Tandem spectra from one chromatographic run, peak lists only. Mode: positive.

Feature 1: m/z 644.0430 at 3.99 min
m/z  Intensität
118.005  917
233.149  792
408.820  729
422.876  667
535.022  708
556.909  750
558.724  708
563.056  688
576.801  1000
617.105  875

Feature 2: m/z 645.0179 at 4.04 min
m/z  Intensität
230.095  333
294.936  387
299.127  559
315.098  387
329.116  1000
330.143  312
542.998  344
556.705  344
560.857  323
641.320  398

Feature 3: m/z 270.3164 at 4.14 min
m/z  Intensität
80.949  63
97.985  63
102.980  48
158.189  63
186.226  190
186.899  47
209.971  43
247.121  47
270.318  1000

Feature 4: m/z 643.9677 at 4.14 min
m/z  Intensität
223.090  514
258.275  443
313.664  629
329.121  914
331.109  1000
413.175  486
496.750  529
507.025  814
558.206  571
641.337  814

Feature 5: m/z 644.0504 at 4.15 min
m/z  Intensität
262.942  597
326.834  548
329.121  1000
330.110  532
437.190  484
484.866  661
501.803  564
506.979  581
525.932  548
641.322  645

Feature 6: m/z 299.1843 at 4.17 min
m/z  Intensität
80.945  41
105.108  48
152.115  48
230.059  56
240.186  31
242.016  30
253.177  34
281.215  34
283.064  31
299.184  1000

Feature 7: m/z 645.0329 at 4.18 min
m/z  Intensität
218.894  514
234.993  569
299.861  458
329.118  1000
330.125  444
364.069  486
440.800  472
470.781  500
524.094  500
553.819  555

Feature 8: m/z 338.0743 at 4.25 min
m/z  Intensität
128.950  757
153.092  1000
236.254  697
276.080  667
304.237  606

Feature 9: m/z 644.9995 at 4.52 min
m/z  Intensität
326.897  634
343.848  537
364.299  1000
378.789  585
458.885  512
518.225  634
565.928  683
584.690  707
584.883  805
643.296  878

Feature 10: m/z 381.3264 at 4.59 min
m/z  Intensität
107.960  559
223.207  322
262.989  644
363.323  1000

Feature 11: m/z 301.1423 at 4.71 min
m/z  Intensität
147.116  58
153.909  58
165.088  82
245.075  82
279.057  48
299.163  43
301.145  1000

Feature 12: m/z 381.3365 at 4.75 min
m/z  Intensität
99.108  76
210.059  56
312.983  69
322.850  71
345.248  69
357.998  66
365.300  64
375.452  74
379.273  74
381.332  1000

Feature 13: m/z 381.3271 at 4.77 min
m/z  Intensität
145.002  78
202.916  133
236.879  96
237.044  99
237.889  78
264.194  67
316.861  107
335.220  61
379.250  55
381.330  1000

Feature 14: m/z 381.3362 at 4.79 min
m/z  Intensität
111.040  121
119.914  91
354.969  75
363.318  43
367.302  73
381.333  1000

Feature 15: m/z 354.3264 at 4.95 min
m/z  Intensität
77.003  125
89.039  119
107.051  149
124.121  135
131.088  162
132.092  139
147.077  116
313.293  716
314.297  254
331.306  1000

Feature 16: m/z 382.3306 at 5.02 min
m/z  Intensität
95.015  247
111.041  234
143.015  513
313.185  292
323.071  260
338.146  240
363.325  364
367.004  234
367.304  247
382.329  1000

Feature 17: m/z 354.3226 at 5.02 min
m/z  Intensität
77.003  203
113.077  86
127.094  126
295.283  141
313.291  371
314.289  172
331.304  1000
332.314  93
333.311  104
349.316  93

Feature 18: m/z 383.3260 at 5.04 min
m/z  Intensität
80.945  40
145.040  50
162.963  46
257.938  43
284.835  41
381.331  1000

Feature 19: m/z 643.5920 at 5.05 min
m/z  Intensität
153.052  361
259.116  361
309.215  334
359.847  426
431.206  315
522.893  380
582.142  352
628.932  324
640.961  315
643.584  1000

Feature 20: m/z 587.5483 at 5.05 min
m/z  Intensität
257.828  110
301.810  83
343.013  130
372.051  87
378.871  120
531.045  100
545.419  103
573.388  120
585.838  93
587.555  1000

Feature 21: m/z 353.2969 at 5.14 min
m/z  Intensität
95.015  207
97.103  68
113.075  60
216.922  63
254.317  68
271.244  63
312.878  74
313.297  170
331.303  1000
332.302  76

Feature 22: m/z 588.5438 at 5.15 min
m/z  Intensität
143.018  698
208.886  907
213.116  744
218.921  698
248.880  1000
355.845  605
357.145  651
395.196  558
496.022  837
521.255  558

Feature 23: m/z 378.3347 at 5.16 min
m/z  Intensität
171.063  188
258.809  130
258.839  175
299.084  260
309.006  195
311.263  162
319.228  266
336.191  305
359.130  188
378.337  1000

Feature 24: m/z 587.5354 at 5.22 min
m/z  Intensität
196.846  77
240.847  81
254.835  119
317.205  148
353.273  116
357.822  97
390.838  77
405.183  100
469.292  106
587.541  1000

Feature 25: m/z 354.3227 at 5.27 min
m/z  Intensität
75.025  177
77.005  380
80.945  158
295.289  174
313.294  551
331.305  1000
332.314  420
333.299  166
349.320  150
354.323  281

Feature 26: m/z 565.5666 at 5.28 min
m/z  Intensität
102.066  174
281.293  194
282.275  411
299.312  181
310.312  906
327.337  341
392.319  171
526.409  130
545.501  124
565.573  1000

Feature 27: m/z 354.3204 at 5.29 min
m/z  Intensität
77.003  95
101.040  76
143.091  80
147.090  113
295.281  118
313.295  426
328.687  80
331.305  1000
332.308  153
354.321  385

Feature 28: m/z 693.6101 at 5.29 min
m/z  Intensität
312.306  58
379.293  75
390.275  75
440.326  100
482.956  58
514.490  58
566.685  58
675.607  75
676.620  108
693.612  1000

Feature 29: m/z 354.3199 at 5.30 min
m/z  Intensität
77.005  80
113.080  88
131.085  123
147.085  91
295.280  130
313.291  350
331.307  1000
332.307  133
349.317  122
354.321  543

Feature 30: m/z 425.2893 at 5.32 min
m/z  Intensität
80.948  94
107.085  88
197.082  99
210.887  76
231.084  105
252.878  79
255.169  85
379.166  108
423.202  96
425.289  1000

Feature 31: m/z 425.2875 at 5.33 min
m/z  Intensität
82.945  59
169.100  90
184.954  65
207.086  72
254.908  83
305.822  75
313.271  59
369.296  57
385.148  78
425.287  1000

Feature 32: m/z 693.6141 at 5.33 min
m/z  Intensität
148.935  74
451.308  81
491.066  89
494.995  95
588.937  76
675.610  122
676.615  97
677.601  101
678.609  116
693.613  1000

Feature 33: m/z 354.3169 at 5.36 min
m/z  Intensität
97.098  111
131.087  333
147.082  164
158.105  111
295.279  225
313.291  574
314.294  204
331.303  1000
332.307  380
338.768  130

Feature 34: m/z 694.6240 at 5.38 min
m/z  Intensität
308.919  131
356.880  134
369.324  138
391.172  127
436.874  131
659.042  163
675.590  325
676.620  226
677.598  134
694.616  1000

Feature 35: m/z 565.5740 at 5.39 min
m/z  Intensität
281.298  227
282.282  589
283.282  161
299.308  346
310.314  841
311.310  334
327.337  371
328.348  116
552.384  105
565.571  1000

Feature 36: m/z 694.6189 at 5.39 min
m/z  Intensität
279.126  126
384.766  116
439.307  123
462.814  189
518.331  130
605.473  113
675.610  186
676.594  176
677.595  199
694.618  1000

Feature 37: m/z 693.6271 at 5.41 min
m/z  Intensität
283.273  82
333.306  94
413.276  66
439.329  84
439.857  76
451.294  68
534.152  66
545.376  70
675.589  103
693.619  1000

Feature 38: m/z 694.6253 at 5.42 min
m/z  Intensität
139.969  231
298.788  218
337.104  199
337.202  231
473.981  237
675.578  365
676.610  417
692.521  205
693.063  231
694.619  1000

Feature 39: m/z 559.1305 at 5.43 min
m/z  Intensität
80.947  19
300.070  20
324.878  21
357.062  34
373.094  29
373.742  18
374.100  21
518.992  18
557.475  19
559.133  1000

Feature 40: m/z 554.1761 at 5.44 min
m/z  Intensität
223.065  945
225.046  426
285.014  270
299.071  469
355.068  1000
356.071  445
371.105  797
372.100  328
373.100  322
551.635  264

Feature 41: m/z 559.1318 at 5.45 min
m/z  Intensität
281.050  16
301.219  21
357.069  25
358.074  15
367.970  17
373.093  30
374.102  25
506.132  14
557.393  28
559.133  1000

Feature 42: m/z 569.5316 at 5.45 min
m/z  Intensität
281.290  52
282.276  58
286.916  52
311.316  82
313.300  57
412.923  48
425.326  49
551.524  75
566.576  153
569.537  1000

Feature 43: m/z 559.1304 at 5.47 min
m/z  Intensität
80.948  74
225.061  68
357.080  83
480.876  74
489.162  88
497.278  99
518.840  72
539.310  77
543.404  104
559.133  1000

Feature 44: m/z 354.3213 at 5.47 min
m/z  Intensität
103.059  135
113.076  127
117.075  207
135.086  130
295.276  161
313.296  422
331.304  1000
332.303  192
349.313  163
354.316  443

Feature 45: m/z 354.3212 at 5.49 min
m/z  Intensität
77.005  134
113.080  91
117.077  107
131.088  87
135.083  69
147.084  94
313.296  209
331.304  1000
332.304  333
354.323  291

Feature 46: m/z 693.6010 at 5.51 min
m/z  Intensität
90.976  804
332.844  869
342.797  761
421.755  761
497.018  739
620.070  782
675.599  1000
676.616  848
677.609  869
691.503  782

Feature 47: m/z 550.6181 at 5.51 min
m/z  Intensität
80.936  974
121.062  757
165.098  1000
298.358  676
311.301  892
371.092  919
487.059  649
489.983  622
505.316  838
548.333  811

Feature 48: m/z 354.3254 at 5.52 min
m/z  Intensität
99.062  175
101.045  175
113.078  386
127.090  126
129.074  155
295.279  364
296.284  151
313.295  501
331.302  1000
332.304  301

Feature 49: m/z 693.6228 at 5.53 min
m/z  Intensität
138.065  55
349.196  55
369.779  55
435.379  54
619.091  58
675.596  66
676.614  105
677.582  91
678.597  129
693.613  1000

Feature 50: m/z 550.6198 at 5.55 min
m/z  Intensität
80.950  70
193.012  70
291.222  74
310.240  68
335.214  72
361.911  72
374.243  89
381.296  101
406.332  78
550.628  1000

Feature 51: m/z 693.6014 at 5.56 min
m/z  Intensität
344.178  237
350.801  219
381.290  169
440.325  228
525.892  215
645.812  183
675.605  1000
676.594  196
676.720  201
677.581  228

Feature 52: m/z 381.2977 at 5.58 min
m/z  Intensität
80.946  72
162.910  46
244.094  47
297.851  44
304.079  40
312.883  44
323.188  62
338.351  81
352.681  39
381.303  1000

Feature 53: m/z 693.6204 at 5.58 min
m/z  Intensität
323.277  63
375.097  58
439.314  102
519.275  122
524.913  71
675.611  84
676.604  84
677.585  97
677.624  59
693.614  1000

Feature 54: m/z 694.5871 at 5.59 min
m/z  Intensität
337.787  305
403.251  262
439.311  262
441.321  589
456.704  262
457.258  255
495.022  255
675.602  1000
678.622  334
692.671  326

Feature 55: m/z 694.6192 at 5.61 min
m/z  Intensität
226.937  132
284.816  130
285.839  84
314.973  91
331.180  87
367.804  89
578.018  91
675.603  412
676.617  235
694.623  1000

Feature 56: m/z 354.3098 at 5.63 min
m/z  Intensität
85.107  116
99.060  282
117.074  147
135.083  160
147.083  105
187.153  138
295.288  120
313.290  470
331.301  1000
332.305  162

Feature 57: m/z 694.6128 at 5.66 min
m/z  Intensität
313.292  100
439.318  84
463.728  84
527.416  100
577.175  87
579.347  95
675.604  412
676.611  208
677.611  119
694.621  1000

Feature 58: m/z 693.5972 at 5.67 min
m/z  Intensität
238.978  615
317.363  615
359.058  584
377.785  969
439.322  754
486.295  662
525.406  662
675.599  1000
677.604  554
691.469  584

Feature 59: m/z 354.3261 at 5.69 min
m/z  Intensität
77.003  184
85.101  100
103.058  126
113.079  99
117.072  94
295.287  105
313.294  304
331.304  1000
332.309  284
349.314  78

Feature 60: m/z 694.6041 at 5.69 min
m/z  Intensität
439.319  97
580.255  105
666.446  132
675.605  445
676.599  221
677.592  211
681.608  132
691.384  89
692.066  137
694.614  1000

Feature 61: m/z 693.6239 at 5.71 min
m/z  Intensität
267.032  43
332.306  59
435.981  42
439.315  57
452.770  58
524.911  75
675.596  102
676.604  74
678.602  100
693.615  1000

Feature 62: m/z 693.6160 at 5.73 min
m/z  Intensität
181.085  35
213.007  40
225.876  41
331.298  35
417.212  42
675.606  77
676.596  77
678.212  40
678.583  45
693.616  1000

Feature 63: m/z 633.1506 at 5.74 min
m/z  Intensität
278.810  35
299.072  27
355.065  29
358.075  30
371.095  41
372.110  36
373.106  49
447.117  27
579.117  30
633.150  1000

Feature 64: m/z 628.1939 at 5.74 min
m/z  Intensität
167.054  216
223.062  376
281.051  270
297.083  201
299.064  226
355.068  1000
356.072  251
371.101  845
372.115  246
373.095  194

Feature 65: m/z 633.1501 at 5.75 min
m/z  Intensität
223.065  35
299.079  18
355.071  21
356.069  19
357.069  61
358.067  18
371.106  28
373.104  51
374.101  18
633.149  1000

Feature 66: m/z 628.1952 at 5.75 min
m/z  Intensität
223.064  589
281.050  225
297.086  207
299.064  206
355.069  1000
359.026  271
371.104  954
372.106  381
373.105  223
445.122  274

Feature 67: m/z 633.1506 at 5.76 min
m/z  Intensität
223.063  20
224.067  19
355.070  24
356.077  45
357.063  33
371.099  22
372.108  24
373.098  68
431.104  16
633.149  1000

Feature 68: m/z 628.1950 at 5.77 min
m/z  Intensität
207.035  126
223.068  444
224.070  147
297.087  180
355.069  641
356.072  517
371.105  1000
372.099  130
373.103  154
445.122  192

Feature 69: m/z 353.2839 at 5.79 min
m/z  Intensität
77.001  111
93.035  87
99.062  83
113.078  75
295.300  74
313.294  272
331.305  1000
332.307  175
349.313  115
351.218  78

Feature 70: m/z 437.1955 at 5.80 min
m/z  Intensität
90.977  82
162.910  110
190.988  79
196.106  79
266.079  82
351.735  89
421.346  77
432.877  79
435.236  105
437.195  1000

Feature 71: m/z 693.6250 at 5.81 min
m/z  Intensität
269.004  296
308.202  342
324.107  257
335.263  217
439.328  421
607.428  224
614.019  217
675.601  1000
676.608  342
677.586  368

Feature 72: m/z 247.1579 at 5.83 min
m/z  Intensität
83.056  60
124.087  1000
125.086  168
129.978  86
148.091  120
189.114  183
206.090  43
206.141  84
221.158  71

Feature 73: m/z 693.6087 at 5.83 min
m/z  Intensität
208.903  46
353.260  43
407.128  50
546.637  43
554.317  55
621.465  52
675.603  103
676.609  41
677.436  42
693.612  1000

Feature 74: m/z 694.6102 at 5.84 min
m/z  Intensität
230.052  82
331.301  76
348.257  70
525.907  91
526.396  79
663.026  72
675.607  163
676.598  192
677.607  156
694.612  1000

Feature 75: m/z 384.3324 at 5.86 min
m/z  Intensität
80.948  90
109.094  132
158.966  103
350.921  103
359.329  116
367.318  103
382.289  90
382.329  289
382.365  93
384.329  1000

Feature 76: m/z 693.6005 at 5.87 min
m/z  Intensität
403.323  218
439.317  416
449.316  234
571.083  198
675.602  1000
676.611  919
677.554  183
690.523  284
691.490  229
691.622  213

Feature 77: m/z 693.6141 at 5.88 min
m/z  Intensität
210.011  37
308.196  37
392.317  37
439.285  44
482.723  44
499.201  36
675.607  92
677.613  42
690.950  41
693.616  1000

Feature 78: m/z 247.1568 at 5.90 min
m/z  Intensität
80.933  69
80.948  139
107.966  53
124.088  1000
125.090  100
148.091  49
165.113  63
166.121  45
182.963  47
230.143  44

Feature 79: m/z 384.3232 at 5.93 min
m/z  Intensität
195.103  119
200.863  102
338.345  129
341.328  82
359.203  78
367.306  167
382.334  456
382.392  116
382.439  88
384.326  1000

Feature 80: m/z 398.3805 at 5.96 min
m/z  Intensität
165.922  110
184.888  117
227.975  107
303.303  136
314.904  132
321.307  110
338.344  1000
339.348  271
343.239  120
379.303  107

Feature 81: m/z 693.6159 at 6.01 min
m/z  Intensität
192.075  42
371.781  41
391.825  44
439.326  48
675.606  61
676.596  43
690.514  149
691.555  44
691.614  51
693.616  1000

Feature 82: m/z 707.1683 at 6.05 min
m/z  Intensität
286.841  20
301.059  18
356.072  18
371.110  21
373.101  18
431.093  28
447.135  18
455.330  20
644.017  32
707.169  1000

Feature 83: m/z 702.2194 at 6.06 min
m/z  Intensität
223.065  795
297.088  434
355.069  1000
356.069  351
371.103  666
372.103  530
429.088  460
430.081  321
445.128  523
447.116  351

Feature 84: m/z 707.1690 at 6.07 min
m/z  Intensität
224.065  12
355.072  18
357.073  15
371.102  16
373.092  17
430.094  12
431.087  14
446.113  11
447.120  14
707.170  1000

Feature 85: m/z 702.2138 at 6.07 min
m/z  Intensität
223.063  361
299.064  477
355.073  1000
356.069  220
359.033  292
371.103  870
372.107  375
429.093  420
445.121  574
446.122  181

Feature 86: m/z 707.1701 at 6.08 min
m/z  Intensität
224.065  20
225.042  16
371.098  26
372.077  13
372.113  26
373.095  15
430.096  18
447.122  12
644.008  28
707.170  1000

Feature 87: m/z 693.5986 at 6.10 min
m/z  Intensität
242.859  262
423.323  228
440.322  342
477.701  302
519.750  242
646.449  242
675.595  550
676.612  1000
677.603  751
678.578  383

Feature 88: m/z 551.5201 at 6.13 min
m/z  Intensität
90.976  440
112.087  524
158.071  405
208.949  476
263.085  393
267.820  440
282.284  1000
283.288  619
383.263  453
548.300  488

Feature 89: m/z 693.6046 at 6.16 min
m/z  Intensität
80.948  54
184.893  49
206.898  49
373.807  48
449.033  52
508.305  45
653.024  46
675.599  110
691.449  79
693.613  1000

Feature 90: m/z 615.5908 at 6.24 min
m/z  Intensität
107.965  808
136.051  673
184.889  731
260.989  654
284.817  1000
331.884  750
431.802  827
504.127  750
560.515  904
592.819  808

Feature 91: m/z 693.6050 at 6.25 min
m/z  Intensität
80.945  618
103.080  559
206.997  912
325.067  530
378.999  706
430.761  530
574.635  515
675.610  883
678.582  1000
691.642  530

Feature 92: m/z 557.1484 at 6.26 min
m/z  Intensität
80.948  433
242.848  452
272.267  204
346.865  223
363.013  274
399.072  280
438.848  229
453.770  198
496.993  236
557.146  1000

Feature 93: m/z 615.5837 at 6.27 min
m/z  Intensität
255.139  80
317.180  76
323.931  95
337.960  71
346.793  73
454.762  95
523.413  90
530.983  95
557.472  78
615.585  1000

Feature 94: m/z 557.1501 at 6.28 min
m/z  Intensität
138.909  638
155.064  1000
157.011  724
158.963  569
200.867  569
282.289  604
382.301  621
423.949  586
462.743  638
554.370  845

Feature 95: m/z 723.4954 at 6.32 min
m/z  Intensität
551.331  231
607.395  166
608.386  126
653.474  147
663.460  331
664.457  176
665.461  103
685.377  107
685.440  1000
686.431  413

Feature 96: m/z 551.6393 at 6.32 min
m/z  Intensität
123.952  733
154.876  844
296.304  777
298.350  844
317.863  800
342.874  755
347.215  755
409.202  1000
437.875  755
530.807  822

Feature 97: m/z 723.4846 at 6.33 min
m/z  Intensität
495.265  166
496.273  79
551.330  116
607.391  221
608.404  62
663.457  291
664.455  118
665.468  72
685.438  1000
686.437  411

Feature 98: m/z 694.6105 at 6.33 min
m/z  Intensität
190.905  79
282.099  86
306.828  86
375.239  105
439.316  93
534.750  84
675.613  124
677.583  129
691.514  122
694.610  1000

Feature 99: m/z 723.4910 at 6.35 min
m/z  Intensität
495.267  122
551.332  115
552.330  74
607.391  135
663.453  279
664.456  80
665.463  81
685.439  1000
686.444  216
687.444  68

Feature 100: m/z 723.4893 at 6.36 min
m/z  Intensität
495.270  78
496.275  60
551.330  151
607.393  135
663.451  282
664.460  158
665.465  61
685.437  1000
686.438  359
687.440  97

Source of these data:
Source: Homo sapiens
Mass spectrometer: maXis
Sample: run type: standard
Project: DrugMetabolism
MassIVE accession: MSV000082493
